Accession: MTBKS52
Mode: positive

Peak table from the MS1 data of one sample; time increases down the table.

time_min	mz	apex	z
17.65	359.240	1.6e1	-
17.66	550.539	3.5e1	-
17.66	554.571	3.2e1	-
17.66	1113.768	3.2e1	-
17.66	1081.828	3.2e1	-
17.66	1382.733	3.0e1	-
17.66	1285.778	2.8e1	-
17.66	530.836	2.6e1	-
17.66	878.851	2.1e1	-
17.66	628.595	1.5e1	-
17.66	589.548	1.4e1	-
17.66	498.496	1.4e1	-
17.67	1006.751	4.1e1	-
17.67	1314.763	4.1e1	-
17.67	431.917	2.8e1	-
17.67	1346.703	2.5e1	-
17.67	1654.685	1.8e1	-
17.67	916.832	1.5e1	-
17.67	499.906	1.4e1	-
17.67	677.691	1.4e1	-
17.67	945.827	4.3e1	-
17.67	1149.805	3.4e1	-
17.67	909.803	2.3e1	-
17.67	508.489	1.8e1	-
17.67	796.786	1.8e1	-
17.67	1476.672	1.0e1	-
17.68	636.641	4.4e1	-
17.68	678.671	2.6e1	-
17.68	1482.671	2.5e1	-
17.68	1179.779	1.7e1	-
17.68	1489.758	1.6e1	-
17.68	990.774	1.3e1	-
17.69	734.802	4.7e1	-
17.69	1142.733	4.3e1	-
17.69	1013.822	4.1e1	-
17.69	1222.756	3.6e1	1
17.69	619.593	2.6e1	-
17.69	1278.691	2.5e1	-
17.69	614.559	2.3e1	-
17.69	1127.763	1.6e1	-
